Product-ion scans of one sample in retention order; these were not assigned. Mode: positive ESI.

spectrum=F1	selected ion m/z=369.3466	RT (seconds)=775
mz | RelativeIntensity
128.953 | 52
147.120 | 33
149.044 | 48
166.078 | 36
181.026 | 85
261.070 | 31
310.273 | 105
327.078 | 999
369.349 | 145

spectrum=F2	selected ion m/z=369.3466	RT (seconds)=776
mz | RelativeIntensity
281.114 | 62
296.251 | 999
306.311 | 65
313.241 | 145
323.333 | 86
324.286 | 386
327.125 | 398
328.040 | 97
351.324 | 242
352.261 | 98

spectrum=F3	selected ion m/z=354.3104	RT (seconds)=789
mz | RelativeIntensity
103.057 | 934
174.973 | 749
266.947 | 675
280.199 | 317
292.342 | 302
296.072 | 461
309.264 | 288
318.288 | 479
336.264 | 999
337.216 | 523

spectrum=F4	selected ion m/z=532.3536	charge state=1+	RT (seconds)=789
mz | RelativeIntensity
319.109 | 46
375.171 | 999
431.234 | 823
487.297 | 283
532.354 | 52

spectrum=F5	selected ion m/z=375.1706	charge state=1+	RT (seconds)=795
mz | RelativeIntensity
263.047 | 496
319.109 | 999
375.172 | 555

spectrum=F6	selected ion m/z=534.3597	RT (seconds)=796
mz | RelativeIntensity
320.112 | 53
321.115 | 53
375.171 | 175
376.175 | 809
377.178 | 999
431.240 | 31
432.237 | 288
433.241 | 667
489.303 | 199

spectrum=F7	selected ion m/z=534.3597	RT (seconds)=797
mz | RelativeIntensity
432.226 | 78
433.262 | 177
488.338 | 170
489.309 | 999
490.041 | 31

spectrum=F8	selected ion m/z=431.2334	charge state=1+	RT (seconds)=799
mz | RelativeIntensity
98.984 | 712
208.953 | 144
210.950 | 70
233.083 | 40
263.047 | 89
319.109 | 550
375.171 | 999
431.233 | 47

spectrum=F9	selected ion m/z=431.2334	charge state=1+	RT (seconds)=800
mz | RelativeIntensity
318.848 | 141
320.872 | 241
375.102 | 999

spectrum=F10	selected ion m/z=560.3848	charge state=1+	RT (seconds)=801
mz | RelativeIntensity
403.265 | 235
404.176 | 109
463.408 | 139
479.149 | 133
515.555 | 352
516.380 | 999
517.358 | 215
529.325 | 148
542.354 | 200
543.611 | 115

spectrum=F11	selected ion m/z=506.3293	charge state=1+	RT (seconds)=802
mz | RelativeIntensity
108.044 | 201
128.954 | 209
172.083 | 59
186.912 | 92
375.166 | 120
376.175 | 697
377.178 | 904
432.234 | 260
433.241 | 999
489.302 | 247

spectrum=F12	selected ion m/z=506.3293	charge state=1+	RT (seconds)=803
mz | RelativeIntensity
208.033 | 265
211.056 | 200
222.976 | 95
281.008 | 677
419.146 | 336
444.457 | 138
446.734 | 541
462.117 | 539
488.417 | 999
489.449 | 416

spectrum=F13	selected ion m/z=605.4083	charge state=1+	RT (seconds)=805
mz | RelativeIntensity
265.270 | 109
267.210 | 44
321.212 | 41
531.573 | 36
547.156 | 999
547.758 | 62
560.517 | 119
587.488 | 160
588.451 | 67

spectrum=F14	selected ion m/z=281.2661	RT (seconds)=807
mz | RelativeIntensity
127.141 | 114
151.134 | 161
155.135 | 140
190.225 | 225
206.104 | 196
207.031 | 208
213.267 | 159
246.156 | 840
264.267 | 999
281.269 | 819

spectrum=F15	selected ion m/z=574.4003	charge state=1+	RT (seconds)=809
mz | RelativeIntensity
389.329 | 999
431.429 | 251
486.660 | 150
487.364 | 704
516.380 | 771
529.413 | 559
530.358 | 232
555.566 | 154
556.510 | 621
557.449 | 234

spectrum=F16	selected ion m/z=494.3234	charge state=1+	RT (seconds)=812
mz | RelativeIntensity
183.948 | 940
394.039 | 62
408.995 | 57
476.338 | 999

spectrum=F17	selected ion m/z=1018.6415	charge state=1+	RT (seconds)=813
mz | RelativeIntensity
531.231 | 857
532.308 | 999
762.452 | 56
933.074 | 151
934.586 | 64
955.670 | 65
999.427 | 125
1000.583 | 121
1001.692 | 98
1002.643 | 68

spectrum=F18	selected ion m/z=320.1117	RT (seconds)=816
mz | RelativeIntensity
263.047 | 334
264.050 | 999
320.113 | 801

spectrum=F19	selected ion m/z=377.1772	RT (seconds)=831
mz | RelativeIntensity
263.046 | 89
264.050 | 336
265.052 | 430
319.109 | 33
320.112 | 354
321.115 | 999
377.178 | 547

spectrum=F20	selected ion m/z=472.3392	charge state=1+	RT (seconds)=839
mz | RelativeIntensity
163.096 | 75
227.171 | 56
315.152 | 251
381.288 | 91
399.249 | 513
427.287 | 999
430.386 | 58
437.251 | 98
454.172 | 424
455.333 | 159

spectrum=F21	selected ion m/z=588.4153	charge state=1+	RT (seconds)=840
mz | RelativeIntensity
275.768 | 198
489.301 | 171
525.374 | 310
531.157 | 473
543.357 | 429
547.852 | 201
553.436 | 529
569.650 | 212
570.289 | 999
571.356 | 847

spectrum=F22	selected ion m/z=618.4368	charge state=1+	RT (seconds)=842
mz | RelativeIntensity
291.230 | 124
438.488 | 75
447.453 | 77
467.359 | 63
531.417 | 110
533.076 | 85
555.371 | 53
559.238 | 219
573.443 | 999
600.417 | 108

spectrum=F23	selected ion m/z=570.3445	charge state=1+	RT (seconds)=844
mz | RelativeIntensity
104.107 | 47
184.073 | 999
185.077 | 351
186.078 | 206

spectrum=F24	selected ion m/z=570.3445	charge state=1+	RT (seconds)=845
mz | RelativeIntensity
183.975 | 612
184.978 | 193
186.030 | 120
385.206 | 63
551.287 | 288
552.290 | 999

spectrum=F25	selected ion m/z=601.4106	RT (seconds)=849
mz | RelativeIntensity
287.185 | 164
315.125 | 109
413.333 | 418
415.077 | 163
447.120 | 254
516.362 | 999
529.288 | 145
545.242 | 881
559.100 | 250
584.708 | 108

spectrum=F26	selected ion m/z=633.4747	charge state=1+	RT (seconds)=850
mz | RelativeIntensity
531.341 | 158
541.402 | 93
559.267 | 96
573.295 | 106
575.204 | 85
588.293 | 999
590.153 | 119
603.280 | 72
615.406 | 270
616.300 | 68

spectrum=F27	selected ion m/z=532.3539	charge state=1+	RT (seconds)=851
mz | RelativeIntensity
319.109 | 33
320.111 | 42
375.171 | 498
376.175 | 999
431.234 | 259
432.237 | 904
487.296 | 35
488.300 | 394

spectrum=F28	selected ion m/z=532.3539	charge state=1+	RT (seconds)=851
mz | RelativeIntensity
431.234 | 62
432.225 | 200
487.417 | 136
488.305 | 999

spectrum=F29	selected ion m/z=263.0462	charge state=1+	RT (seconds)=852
mz | RelativeIntensity
81.067 | 51
123.133 | 57
147.086 | 55
149.180 | 51
161.074 | 77
163.119 | 69
177.186 | 67
189.204 | 64
219.091 | 66
245.183 | 999

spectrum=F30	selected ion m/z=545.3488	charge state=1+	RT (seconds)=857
mz | RelativeIntensity
183.951 | 999
284.279 | 101
285.235 | 56
297.235 | 63
403.417 | 55
523.031 | 61
526.420 | 775
527.493 | 428
528.419 | 93
536.268 | 71

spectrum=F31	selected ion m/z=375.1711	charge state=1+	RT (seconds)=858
mz | RelativeIntensity
263.046 | 486
319.109 | 999
375.172 | 544

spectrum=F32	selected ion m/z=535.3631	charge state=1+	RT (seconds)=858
mz | RelativeIntensity
320.113 | 78
321.115 | 137
322.118 | 96
375.171 | 61
376.175 | 335
377.178 | 999
378.180 | 928
433.240 | 181
434.244 | 263
490.308 | 62

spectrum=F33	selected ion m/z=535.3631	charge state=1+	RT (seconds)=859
mz | RelativeIntensity
432.494 | 35
433.216 | 97
434.197 | 159
489.307 | 289
490.255 | 999

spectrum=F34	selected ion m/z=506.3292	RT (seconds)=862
mz | RelativeIntensity
289.253 | 38
348.093 | 36
375.175 | 128
376.175 | 448
377.178 | 725
395.187 | 36
411.180 | 36
432.237 | 320
433.241 | 999
489.303 | 646

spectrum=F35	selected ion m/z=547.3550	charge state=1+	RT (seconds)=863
mz | RelativeIntensity
124.939 | 62
133.086 | 138
184.073 | 999
185.077 | 508
186.078 | 529
187.081 | 95
296.276 | 58
308.855 | 58
375.157 | 116
432.232 | 74

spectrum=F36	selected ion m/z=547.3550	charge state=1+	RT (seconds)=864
mz | RelativeIntensity
184.082 | 224
184.940 | 228
186.040 | 295
186.980 | 103
207.958 | 101
441.434 | 94
487.357 | 178
502.396 | 153
529.439 | 807
530.378 | 999

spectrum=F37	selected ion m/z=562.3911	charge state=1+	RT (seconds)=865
mz | RelativeIntensity
250.120 | 277
265.149 | 219
478.274 | 327
485.415 | 265
502.477 | 371
528.213 | 278
539.809 | 634
544.403 | 957
545.164 | 999
559.059 | 267

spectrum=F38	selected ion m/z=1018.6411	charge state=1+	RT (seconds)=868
mz | RelativeIntensity
287.226 | 68
510.351 | 79
531.375 | 883
532.307 | 999
779.391 | 86
904.471 | 77
913.606 | 77
973.665 | 90
985.914 | 68
1000.472 | 136

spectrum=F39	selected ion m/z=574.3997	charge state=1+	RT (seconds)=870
mz | RelativeIntensity
335.361 | 53
389.361 | 661
403.200 | 79
469.337 | 53
487.248 | 328
500.391 | 71
511.274 | 48
516.454 | 45
529.389 | 999
556.349 | 327

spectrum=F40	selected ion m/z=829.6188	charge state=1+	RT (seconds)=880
mz | RelativeIntensity
531.286 | 848
532.279 | 309
565.379 | 453
742.573 | 596
768.465 | 330
770.401 | 999
785.201 | 322
797.946 | 433
811.480 | 957
812.534 | 673

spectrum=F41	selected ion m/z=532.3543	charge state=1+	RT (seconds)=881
mz | RelativeIntensity
319.109 | 43
375.171 | 999
431.234 | 833
487.297 | 302
532.354 | 57

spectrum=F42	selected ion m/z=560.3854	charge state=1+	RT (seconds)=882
mz | RelativeIntensity
184.119 | 363
361.398 | 389
373.323 | 210
455.292 | 164
479.426 | 220
487.348 | 273
515.330 | 995
541.585 | 572
542.529 | 999
543.377 | 324

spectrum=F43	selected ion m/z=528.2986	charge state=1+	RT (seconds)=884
mz | RelativeIntensity
159.147 | 580
183.082 | 167
374.874 | 289
383.222 | 139
385.236 | 143
386.121 | 243
387.413 | 734
469.209 | 328
472.154 | 197
510.417 | 999

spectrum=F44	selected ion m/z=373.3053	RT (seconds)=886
mz | RelativeIntensity
111.046 | 398
162.085 | 346
187.096 | 999
276.159 | 370

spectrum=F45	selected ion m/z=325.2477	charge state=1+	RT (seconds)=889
mz | RelativeIntensity
137.169 | 76
188.207 | 75
196.150 | 56
212.193 | 186
253.181 | 294
271.285 | 59
290.270 | 999
294.233 | 245
307.269 | 100
308.113 | 62

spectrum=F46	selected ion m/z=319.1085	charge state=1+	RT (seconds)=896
mz | RelativeIntensity
263.047 | 999
302.167 | 31
319.109 | 349

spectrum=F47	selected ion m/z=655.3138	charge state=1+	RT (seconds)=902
mz | RelativeIntensity
181.026 | 86
283.109 | 92
313.120 | 279
369.182 | 447
487.128 | 121
543.190 | 999
570.256 | 129
599.253 | 967
655.315 | 292

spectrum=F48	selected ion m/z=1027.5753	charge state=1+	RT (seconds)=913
mz | RelativeIntensity
361.286 | 135
385.198 | 453
502.271 | 423
502.987 | 31
508.381 | 34
526.206 | 999
965.566 | 38
966.521 | 111

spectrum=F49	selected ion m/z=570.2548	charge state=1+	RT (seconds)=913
mz | RelativeIntensity
104.107 | 236
105.110 | 62
124.937 | 67
167.979 | 457
184.073 | 469
185.077 | 118
185.990 | 187
509.203 | 493
527.214 | 169
570.256 | 999

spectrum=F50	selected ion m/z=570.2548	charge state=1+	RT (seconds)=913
mz | RelativeIntensity
184.003 | 111
184.967 | 31
385.281 | 85
509.216 | 999
510.146 | 46
551.323 | 471
552.332 | 225
553.518 | 34

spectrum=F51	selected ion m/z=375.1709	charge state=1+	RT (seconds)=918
mz | RelativeIntensity
263.047 | 493
319.109 | 999
375.172 | 557

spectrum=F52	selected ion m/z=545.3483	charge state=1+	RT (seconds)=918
mz | RelativeIntensity
104.107 | 391
105.110 | 130
124.937 | 270
167.979 | 751
184.073 | 999
185.077 | 345
185.990 | 336
186.078 | 172
485.204 | 545
503.214 | 282

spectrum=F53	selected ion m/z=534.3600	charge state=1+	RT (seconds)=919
mz | RelativeIntensity
320.112 | 36
375.172 | 152
376.174 | 749
377.177 | 922
431.230 | 44
432.237 | 468
433.241 | 999
488.302 | 66
489.303 | 476
534.361 | 96

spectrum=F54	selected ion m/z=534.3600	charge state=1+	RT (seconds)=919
mz | RelativeIntensity
432.230 | 91
433.224 | 174
488.340 | 165
489.314 | 999

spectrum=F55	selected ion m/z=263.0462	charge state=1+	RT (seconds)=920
mz | RelativeIntensity
109.125 | 107
135.078 | 99
141.151 | 72
147.138 | 51
149.103 | 77
151.122 | 73
161.071 | 116
189.202 | 51
217.150 | 66
245.174 | 999

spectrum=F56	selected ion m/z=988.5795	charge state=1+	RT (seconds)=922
mz | RelativeIntensity
420.969 | 797
669.716 | 438
679.423 | 982
804.775 | 492
813.947 | 854
890.529 | 805
927.584 | 523
930.868 | 774
951.715 | 999
970.690 | 775

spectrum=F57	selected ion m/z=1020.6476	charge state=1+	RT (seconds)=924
mz | RelativeIntensity
374.115 | 169
521.462 | 124
532.429 | 263
533.396 | 487
843.447 | 122
903.128 | 141
928.050 | 153
963.453 | 100
1003.311 | 156
1020.644 | 999

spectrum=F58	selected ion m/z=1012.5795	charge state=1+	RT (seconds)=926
mz | RelativeIntensity
649.459 | 27
899.414 | 24
925.395 | 23
951.666 | 149
952.406 | 24
955.563 | 214
956.654 | 301
957.403 | 79
995.680 | 46
1012.583 | 999

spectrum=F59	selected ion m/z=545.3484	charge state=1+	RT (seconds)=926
mz | RelativeIntensity
104.107 | 490
105.111 | 75
184.073 | 999
185.077 | 133
527.330 | 64
545.341 | 67

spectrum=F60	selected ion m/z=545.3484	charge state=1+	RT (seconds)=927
mz | RelativeIntensity
184.060 | 337
185.023 | 40
526.316 | 999
527.341 | 684

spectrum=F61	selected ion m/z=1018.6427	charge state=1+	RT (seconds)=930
mz | RelativeIntensity
426.476 | 55
506.253 | 69
510.341 | 58
531.175 | 990
532.255 | 999
975.334 | 33
975.967 | 46
1018.657 | 359

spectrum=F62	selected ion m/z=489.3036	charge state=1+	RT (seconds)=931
mz | RelativeIntensity
319.111 | 61
320.113 | 204
321.115 | 225
375.169 | 128
376.176 | 579
377.178 | 999
433.241 | 98

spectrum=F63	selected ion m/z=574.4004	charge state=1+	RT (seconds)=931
mz | RelativeIntensity
389.263 | 999
403.164 | 66
431.427 | 31
469.274 | 44
487.257 | 170
529.363 | 692
556.306 | 325
557.463 | 32

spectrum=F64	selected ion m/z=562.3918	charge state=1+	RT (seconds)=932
mz | RelativeIntensity
362.112 | 98
451.206 | 387
452.225 | 999
487.249 | 145
488.191 | 146
501.333 | 377
502.505 | 104
506.251 | 258
517.404 | 177
544.337 | 272

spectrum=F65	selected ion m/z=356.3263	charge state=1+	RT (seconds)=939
mz | RelativeIntensity
268.001 | 130
269.136 | 53
313.319 | 999
320.362 | 204
328.325 | 84
339.327 | 474

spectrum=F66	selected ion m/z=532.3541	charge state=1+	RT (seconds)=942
mz | RelativeIntensity
319.109 | 37
375.171 | 999
431.234 | 823
487.297 | 291
532.354 | 53

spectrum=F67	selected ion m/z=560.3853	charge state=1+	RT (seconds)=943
mz | RelativeIntensity
497.384 | 103
499.192 | 86
500.541 | 33
502.255 | 999
515.287 | 104
542.572 | 40
543.445 | 39

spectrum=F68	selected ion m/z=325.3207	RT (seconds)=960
mz | RelativeIntensity
193.220 | 44
217.214 | 134
235.232 | 50
253.137 | 999
279.167 | 79
289.284 | 139
290.272 | 338
294.241 | 75
307.321 | 974
308.310 | 216

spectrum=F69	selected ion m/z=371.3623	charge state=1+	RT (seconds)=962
mz | RelativeIntensity
128.999 | 214
147.007 | 196
241.044 | 267
259.128 | 999
308.286 | 460
325.353 | 154
326.241 | 600
329.004 | 222
353.176 | 273
355.030 | 774

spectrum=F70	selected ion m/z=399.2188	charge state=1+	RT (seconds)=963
mz | RelativeIntensity
165.061 | 189
177.072 | 57
199.009 | 85
233.125 | 50
249.062 | 167
299.092 | 374
316.145 | 408
381.259 | 97
382.235 | 152
399.220 | 999

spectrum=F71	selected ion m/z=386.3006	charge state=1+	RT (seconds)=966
mz | RelativeIntensity
105.086 | 307
151.156 | 215
268.991 | 276
323.119 | 417
328.333 | 278
329.052 | 168
341.208 | 999
350.269 | 266
368.297 | 718
369.092 | 444

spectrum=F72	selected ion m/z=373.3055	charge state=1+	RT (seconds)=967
mz | RelativeIntensity
188.091 | 281
310.299 | 288
316.187 | 189
317.180 | 273
328.228 | 382
329.252 | 186
331.302 | 257
355.114 | 999
356.044 | 362
357.096 | 708

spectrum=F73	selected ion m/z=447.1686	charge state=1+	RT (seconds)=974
mz | RelativeIntensity
141.099 | 96
215.083 | 125
223.047 | 169
258.920 | 244
271.154 | 123
279.120 | 209
289.053 | 108
335.031 | 814
391.050 | 999
429.364 | 78

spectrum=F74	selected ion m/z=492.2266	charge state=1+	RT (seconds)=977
mz | RelativeIntensity
109.930 | 58
116.968 | 231
172.838 | 74
195.035 | 433
259.012 | 150
303.676 | 65
309.982 | 69
350.872 | 65
447.169 | 999
456.670 | 68

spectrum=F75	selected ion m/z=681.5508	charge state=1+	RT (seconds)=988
mz | RelativeIntensity
195.008 | 193
212.045 | 203
278.278 | 213
282.205 | 570
294.195 | 999
352.278 | 290
353.257 | 253
605.557 | 301
623.566 | 966
663.400 | 314

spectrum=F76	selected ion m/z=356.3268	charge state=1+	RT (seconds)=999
mz | RelativeIntensity
128.953 | 990
163.045 | 255
206.073 | 893
226.982 | 220
274.135 | 863
285.009 | 261
286.009 | 540
340.183 | 999
342.101 | 220
345.942 | 236

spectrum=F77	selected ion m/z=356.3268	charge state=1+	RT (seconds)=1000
mz | RelativeIntensity
238.172 | 183
249.181 | 175
256.124 | 183
264.167 | 154
268.266 | 282
296.155 | 288
311.328 | 999
338.176 | 599
339.331 | 310
347.657 | 181

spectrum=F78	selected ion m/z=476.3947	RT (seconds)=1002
mz | RelativeIntensity
155.010 | 494
288.253 | 608
289.257 | 999

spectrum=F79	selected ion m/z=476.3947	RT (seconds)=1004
mz | RelativeIntensity
340.268 | 85
390.937 | 37
413.282 | 999
420.218 | 34
431.227 | 802
458.281 | 122
459.261 | 154

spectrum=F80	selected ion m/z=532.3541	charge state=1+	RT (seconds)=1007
mz | RelativeIntensity
319.109 | 43
375.171 | 999
431.234 | 767
487.297 | 274
532.354 | 44

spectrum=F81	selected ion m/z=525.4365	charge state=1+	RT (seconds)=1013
mz | RelativeIntensity
169.997 | 261
188.098 | 775
280.240 | 140
340.180 | 55
467.348 | 999
469.137 | 54
507.363 | 114

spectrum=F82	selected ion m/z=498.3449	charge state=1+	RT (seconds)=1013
mz | RelativeIntensity
104.107 | 58
184.073 | 999
185.077 | 416
186.078 | 329
480.334 | 33

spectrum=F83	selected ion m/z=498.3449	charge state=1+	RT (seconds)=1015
mz | RelativeIntensity
184.003 | 644
184.968 | 300
185.984 | 254
478.414 | 51
480.330 | 999

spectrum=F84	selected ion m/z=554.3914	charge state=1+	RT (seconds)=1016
mz | RelativeIntensity
327.173 | 33
380.206 | 31
413.227 | 732
463.223 | 34
496.306 | 999
509.370 | 248
511.292 | 31
536.273 | 107
537.343 | 44

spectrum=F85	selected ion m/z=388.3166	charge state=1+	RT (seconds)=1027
mz | RelativeIntensity
170.143 | 250
225.152 | 89
277.250 | 122
293.090 | 142
307.352 | 102
325.045 | 208
331.122 | 151
343.097 | 473
370.400 | 999
371.221 | 344

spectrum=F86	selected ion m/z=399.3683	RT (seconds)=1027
mz | RelativeIntensity
129.032 | 35
199.048 | 87
239.226 | 80
255.147 | 218
273.179 | 84
299.068 | 946
341.229 | 999
342.100 | 37
381.296 | 130
382.250 | 75

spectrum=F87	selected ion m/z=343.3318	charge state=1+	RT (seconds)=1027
mz | RelativeIntensity
142.159 | 147
171.157 | 115
173.173 | 124
213.168 | 374
214.170 | 320
240.232 | 105
284.294 | 120
312.227 | 246
314.324 | 110
315.327 | 999

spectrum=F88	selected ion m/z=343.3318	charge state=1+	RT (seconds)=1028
mz | RelativeIntensity
203.229 | 168
213.192 | 64
214.239 | 111
260.061 | 51
307.247 | 142
313.206 | 120
314.334 | 142
315.357 | 999
325.346 | 137
327.028 | 85

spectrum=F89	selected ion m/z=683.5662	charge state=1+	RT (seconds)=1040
mz | RelativeIntensity
228.209 | 276
256.101 | 273
280.198 | 674
294.309 | 611
296.277 | 383
354.242 | 367
386.259 | 306
607.484 | 533
625.418 | 999
665.443 | 285

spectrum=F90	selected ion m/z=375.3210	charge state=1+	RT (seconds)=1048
mz | RelativeIntensity
107.045 | 190
125.019 | 225
135.005 | 372
142.045 | 135
153.041 | 152
155.058 | 183
170.063 | 165
172.072 | 485
188.001 | 999
216.112 | 157

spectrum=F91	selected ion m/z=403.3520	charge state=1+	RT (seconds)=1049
mz | RelativeIntensity
90.968 | 40
128.844 | 49
128.954 | 108
245.224 | 44
283.263 | 296
284.266 | 999
292.905 | 42
305.010 | 44
341.206 | 37

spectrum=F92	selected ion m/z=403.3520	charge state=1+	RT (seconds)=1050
mz | RelativeIntensity
283.268 | 535
284.208 | 999
329.164 | 949
339.229 | 109
340.258 | 178
343.203 | 140
357.172 | 162
358.336 | 680
385.267 | 663
386.334 | 158

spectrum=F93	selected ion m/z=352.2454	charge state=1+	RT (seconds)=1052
mz | RelativeIntensity
164.166 | 217
165.057 | 296
193.019 | 243
194.154 | 999
210.138 | 462
211.130 | 205
212.128 | 168
306.324 | 549
334.312 | 146
335.375 | 278

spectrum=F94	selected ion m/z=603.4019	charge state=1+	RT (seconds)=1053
mz | RelativeIntensity
265.242 | 80
462.289 | 49
518.344 | 804
543.130 | 81
544.634 | 100
545.325 | 999
584.734 | 74
585.461 | 274
586.452 | 70
594.847 | 65

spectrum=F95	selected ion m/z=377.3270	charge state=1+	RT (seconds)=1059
mz | RelativeIntensity
128.954 | 102
133.086 | 71
166.041 | 64
178.042 | 362
204.057 | 179
233.084 | 999
278.167 | 262
317.199 | 114
359.225 | 584
360.212 | 86

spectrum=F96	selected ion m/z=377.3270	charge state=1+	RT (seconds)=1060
mz | RelativeIntensity
136.063 | 154
172.165 | 162
173.100 | 160
174.117 | 152
188.095 | 168
189.126 | 277
190.125 | 179
195.082 | 192
359.279 | 999
360.233 | 173

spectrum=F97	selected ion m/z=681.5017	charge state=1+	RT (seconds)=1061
mz | RelativeIntensity
101.060 | 89
184.073 | 999
185.076 | 162
194.116 | 61
195.035 | 141
232.167 | 54
418.684 | 56
470.841 | 53
554.631 | 54
644.684 | 59

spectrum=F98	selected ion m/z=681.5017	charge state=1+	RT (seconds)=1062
mz | RelativeIntensity
184.125 | 419
195.086 | 376
282.265 | 299
294.174 | 548
352.257 | 325
540.261 | 342
605.512 | 986
623.543 | 999
663.431 | 580
664.674 | 425

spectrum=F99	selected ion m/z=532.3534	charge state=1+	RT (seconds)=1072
mz | RelativeIntensity
431.195 | 202
487.256 | 999

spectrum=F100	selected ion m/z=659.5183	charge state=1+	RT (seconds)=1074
mz | RelativeIntensity
460.335 | 113
474.442 | 192
518.448 | 479
519.341 | 976
556.251 | 88
576.425 | 89
586.020 | 145
602.233 | 93
641.513 | 599
642.538 | 999

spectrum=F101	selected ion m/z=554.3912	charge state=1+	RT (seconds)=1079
mz | RelativeIntensity
413.277 | 999
496.322 | 742
509.435 | 106
536.322 | 93

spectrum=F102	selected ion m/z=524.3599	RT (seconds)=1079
mz | RelativeIntensity
104.107 | 45
184.073 | 999
185.077 | 337
186.078 | 246

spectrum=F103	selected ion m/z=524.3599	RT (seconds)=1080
mz | RelativeIntensity
183.972 | 691
184.988 | 315
185.984 | 176
504.427 | 37
506.334 | 999
506.957 | 42

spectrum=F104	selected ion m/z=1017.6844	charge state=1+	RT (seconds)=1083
mz | RelativeIntensity
104.107 | 194
184.073 | 999
478.329 | 47
496.340 | 239
522.355 | 58

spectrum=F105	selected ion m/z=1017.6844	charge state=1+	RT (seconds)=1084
mz | RelativeIntensity
478.346 | 154
496.343 | 922
504.367 | 116
510.393 | 76
522.349 | 999
536.400 | 55
625.526 | 441
679.444 | 71

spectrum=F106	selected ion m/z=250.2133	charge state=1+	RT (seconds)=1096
mz | RelativeIntensity
95.049 | 178
152.062 | 77
153.070 | 521
175.015 | 113
204.136 | 74
206.073 | 64
223.976 | 96
233.036 | 341
241.987 | 413
250.214 | 999

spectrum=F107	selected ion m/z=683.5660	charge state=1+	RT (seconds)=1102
mz | RelativeIntensity
172.039 | 289
198.126 | 363
256.120 | 303
280.139 | 504
294.193 | 999
296.238 | 337
354.241 | 407
607.500 | 407
625.519 | 920
633.461 | 363

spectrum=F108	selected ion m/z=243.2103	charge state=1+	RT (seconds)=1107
mz | RelativeIntensity
121.117 | 213
145.070 | 214
147.085 | 400
149.184 | 216
159.133 | 494
161.067 | 369
173.133 | 770
187.117 | 999
201.173 | 519
215.150 | 316

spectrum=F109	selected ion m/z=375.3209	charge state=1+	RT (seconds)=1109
mz | RelativeIntensity
125.015 | 146
135.007 | 151
142.062 | 346
155.030 | 375
171.045 | 149
172.078 | 776
173.164 | 140
188.039 | 999
216.095 | 343
217.216 | 257

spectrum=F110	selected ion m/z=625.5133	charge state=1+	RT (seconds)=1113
mz | RelativeIntensity
106.854 | 36
128.953 | 161
184.073 | 999
185.077 | 168
234.040 | 43
242.304 | 38
273.176 | 42
295.276 | 38
497.428 | 47
617.121 | 37

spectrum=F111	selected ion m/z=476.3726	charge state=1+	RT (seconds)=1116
mz | RelativeIntensity
415.212 | 999
417.268 | 31
433.211 | 818
458.287 | 172

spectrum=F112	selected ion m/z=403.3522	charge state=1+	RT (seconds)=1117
mz | RelativeIntensity
112.906 | 34
130.101 | 35
283.263 | 277
284.266 | 999
366.207 | 42
386.296 | 37

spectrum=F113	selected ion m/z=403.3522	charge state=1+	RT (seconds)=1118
mz | RelativeIntensity
215.057 | 114
249.130 | 57
275.232 | 83
283.278 | 462
284.295 | 999
289.287 | 67
329.210 | 217
347.282 | 62
358.203 | 106
385.290 | 449

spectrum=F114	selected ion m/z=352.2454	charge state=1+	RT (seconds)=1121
mz | RelativeIntensity
114.868 | 191
165.156 | 215
193.102 | 212
194.143 | 206
267.709 | 194
278.307 | 93
291.314 | 92
334.345 | 542
335.301 | 999
352.246 | 617

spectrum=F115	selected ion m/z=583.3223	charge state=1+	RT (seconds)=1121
mz | RelativeIntensity
98.984 | 56
147.003 | 32
155.010 | 147
167.980 | 293
313.276 | 31
314.276 | 42
341.305 | 34
437.204 | 999
455.217 | 38
498.256 | 544

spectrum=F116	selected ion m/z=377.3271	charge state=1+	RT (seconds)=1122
mz | RelativeIntensity
178.041 | 201
195.122 | 82
204.057 | 116
233.084 | 740
236.083 | 109
238.217 | 117
278.167 | 162
294.162 | 190
359.225 | 999
360.213 | 198

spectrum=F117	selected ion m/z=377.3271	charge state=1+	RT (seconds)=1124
mz | RelativeIntensity
195.146 | 245
233.157 | 202
289.316 | 57
321.022 | 57
331.350 | 35
341.279 | 32
348.319 | 56
359.232 | 999
360.223 | 189
361.227 | 59

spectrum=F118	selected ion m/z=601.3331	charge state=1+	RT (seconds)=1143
mz | RelativeIntensity
292.105 | 301
362.150 | 327
365.131 | 301
519.373 | 295
527.263 | 344
545.200 | 404
558.289 | 299
566.466 | 373
583.601 | 999
584.546 | 484

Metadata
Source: Mus musculus
Instrument: LTQ Orbitrap Velos
Study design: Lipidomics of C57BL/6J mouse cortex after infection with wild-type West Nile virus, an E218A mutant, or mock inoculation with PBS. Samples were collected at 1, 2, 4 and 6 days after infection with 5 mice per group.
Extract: MPLEx chloroform/methanol, lipid phase
Strain: C57BL/6J
Time: 2 days
Material: brain cortex
Method: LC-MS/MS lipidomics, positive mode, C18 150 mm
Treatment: wild-type West Nile virus
Data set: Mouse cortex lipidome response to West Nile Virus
